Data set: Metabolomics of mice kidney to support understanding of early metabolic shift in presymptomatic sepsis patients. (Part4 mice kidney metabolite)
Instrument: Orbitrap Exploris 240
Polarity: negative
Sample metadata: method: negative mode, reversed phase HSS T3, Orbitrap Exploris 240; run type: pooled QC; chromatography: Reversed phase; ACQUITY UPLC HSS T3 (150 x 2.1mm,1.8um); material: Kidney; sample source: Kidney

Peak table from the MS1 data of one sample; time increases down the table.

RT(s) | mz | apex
126 | 199.978 | 8.3e4
126 | 189.957 | 7.3e4
126 | 390.906 | 7.0e4
126 | 303.936 | 6.2e4
126 | 304.935 | 6.1e4
126 | 203.082 | 6.1e4
126 | 240.983 | 5.9e4
126 | 323.007 | 5.9e4
126 | 236.971 | 5.7e4
126 | 300.937 | 5.6e4
127 | 346.880 | 2.4e5
127 | 535.829 | 7.1e4
128 | 180.917 | 1.5e5
128 | 186.923 | 1.1e5
128 | 188.921 | 6.9e4
128 | 216.894 | 6.2e4
128 | 210.044 | 2.7e5
128 | 214.897 | 8.0e4
128 | 367.869 | 5.6e4
129 | 262.909 | 2.0e5
129 | 259.910 | 1.5e5
129 | 256.911 | 1.3e5
129 | 260.909 | 1.2e5
129 | 261.910 | 9.3e4
129 | 334.879 | 7.9e4
129 | 258.909 | 7.5e4
129 | 179.928 | 6.6e4
129 | 261.073 | 5.4e4
130 | 213.889 | 2.6e5
130 | 244.130 | 2.6e5
130 | 223.918 | 1.5e5
130 | 169.899 | 8.3e4
130 | 422.895 | 5.3e4
130 | 228.099 | 5.7e4
131 | 183.848 | 8.0e4
131 | 379.877 | 6.1e4
131 | 369.848 | 5.9e4
132 | 341.984 | 1.8e5
132 | 352.013 | 9.9e4
132 | 173.093 | 8.4e4
132 | 362.042 | 6.5e4
133 | 123.902 | 9.5e4
134 | 100.934 | 2.0e5
134 | 255.822 | 7.2e4
134 | 201.957 | 6.7e4
136 | 102.934 | 7.2e4
137 | 656.715 | 5.3e4
138 | 129.936 | 2.2e5
138 | 163.847 | 1.6e5
138 | 187.874 | 1.4e5
138 | 219.863 | 1.3e5
138 | 209.834 | 1.3e5
138 | 133.907 | 9.9e4
138 | 144.923 | 9.8e4
138 | 189.871 | 9.6e4
138 | 293.885 | 9.4e4
138 | 173.926 | 9.2e4
138 | 238.875 | 9.2e4
138 | 213.873 | 8.8e4
138 | 248.904 | 8.0e4
138 | 303.913 | 8.0e4
138 | 275.919 | 7.8e4
138 | 265.890 | 6.9e4
138 | 85.947 | 6.8e4
138 | 252.916 | 6.1e4
138 | 201.957 | 6.1e4
138 | 169.907 | 6.1e4
138 | 143.884 | 5.9e4
138 | 122.894 | 5.8e4
138 | 119.908 | 5.7e4
138 | 283.856 | 5.4e4
139 | 348.859 | 2.1e5
139 | 304.869 | 2.0e5
139 | 213.918 | 5.4e4
140 | 451.905 | 3.7e5
140 | 510.005 | 2.6e5
140 | 282.937 | 2.5e5
140 | 336.992 | 2.5e5
140 | 248.976 | 2.4e5
140 | 385.983 | 2.4e5
140 | 272.909 | 2.4e5
140 | 352.022 | 2.4e5
140 | 360.953 | 2.0e5
140 | 301.982 | 2.0e5
140 | 233.953 | 1.9e5
140 | 290.987 | 1.9e5
140 | 326.964 | 1.7e5
140 | 274.906 | 1.6e5
140 | 237.055 | 1.4e5
140 | 614.838 | 1.3e5
140 | 223.924 | 1.2e5
140 | 405.899 | 1.0e5
140 | 284.934 | 9.7e4
140 | 413.064 | 9.5e4
140 | 394.016 | 9.1e4
140 | 308.885 | 8.6e4
140 | 310.882 | 8.4e4
140 | 350.925 | 8.4e4
140 | 406.959 | 8.1e4
140 | 717.883 | 7.9e4
140 | 351.933 | 7.6e4
140 | 404.980 | 7.4e4
140 | 328.960 | 6.6e4
140 | 499.976 | 6.5e4
140 | 158.908 | 6.2e4
140 | 157.931 | 5.9e4
140 | 229.937 | 5.6e4
141 | 293.975 | 3.5e5
141 | 273.917 | 3.0e5
141 | 283.946 | 2.6e5
141 | 275.913 | 2.2e5
141 | 463.999 | 2.1e5
141 | 164.836 | 1.4e5
141 | 118.993 | 1.3e5
141 | 126.881 | 1.3e5
141 | 170.871 | 1.2e5
141 | 238.948 | 1.1e5
141 | 183.848 | 1.0e5
141 | 285.942 | 9.2e4
141 | 338.971 | 8.7e4
141 | 128.878 | 7.9e4
141 | 296.923 | 7.8e4
141 | 172.868 | 7.5e4
141 | 305.944 | 7.5e4
141 | 339.838 | 7.2e4
141 | 290.971 | 7.2e4
141 | 264.013 | 6.8e4
141 | 185.845 | 6.3e4
141 | 159.869 | 6.0e4
141 | 441.876 | 5.8e4
141 | 237.940 | 5.7e4
141 | 439.904 | 5.2e4
141 | 410.901 | 5.2e4
141 | 274.859 | 9.2e4
141 | 187.861 | 8.9e4
141 | 170.833 | 7.6e4
141 | 189.858 | 5.3e4
143 | 305.932 | 1.1e5
143 | 295.903 | 9.7e4
143 | 285.874 | 9.3e4
143 | 115.004 | 7.8e4
143 | 119.908 | 5.8e4
144 | 287.871 | 5.8e4
144 | 272.173 | 5.4e4
146 | 257.914 | 6.2e4
147 | 111.020 | 6.5e4
148 | 239.903 | 1.1e5
149 | 155.874 | 3.3e5
149 | 258.182 | 2.2e5
149 | 229.874 | 2.0e5
149 | 231.871 | 8.3e4
149 | 256.955 | 7.0e4
149 | 208.918 | 6.2e4
150 | 157.872 | 2.2e5
150 | 134.988 | 1.0e5
150 | 162.893 | 9.5e4
150 | 181.995 | 7.1e4
150 | 160.893 | 6.0e4
150 | 219.845 | 2.6e5
150 | 221.842 | 1.6e5
150 | 255.822 | 1.0e5
150 | 257.819 | 9.4e4
150 | 199.805 | 6.4e4
151 | 197.808 | 1.4e5
151 | 195.811 | 1.1e5
151 | 159.894 | 5.8e4
152 | 161.850 | 2.8e5
152 | 163.847 | 2.5e5
152 | 100.934 | 2.2e5
152 | 209.834 | 2.1e5
152 | 219.863 | 2.0e5
152 | 189.871 | 1.5e5
152 | 143.884 | 1.2e5
152 | 123.878 | 1.1e5
152 | 165.844 | 9.4e4
152 | 228.846 | 8.7e4
152 | 145.881 | 7.7e4
152 | 283.856 | 7.4e4
152 | 230.843 | 7.3e4
153 | 129.867 | 1.8e5
153 | 148.879 | 1.1e5
153 | 173.926 | 1.1e5
153 | 213.873 | 1.1e5
153 | 210.879 | 7.3e4
153 | 129.936 | 3.0e5
153 | 144.923 | 1.1e5
153 | 293.885 | 1.0e5
153 | 265.890 | 9.6e4
153 | 85.947 | 9.3e4
153 | 119.908 | 6.3e4
153 | 171.947 | 6.2e4
153 | 242.887 | 5.3e4
154 | 102.934 | 8.1e4
154 | 275.918 | 8.1e4
154 | 656.715 | 6.1e4
154 | 169.907 | 6.0e4
156 | 102.949 | 2.8e5
157 | 218.939 | 3.6e5
157 | 228.968 | 3.4e5
157 | 298.906 | 2.9e5
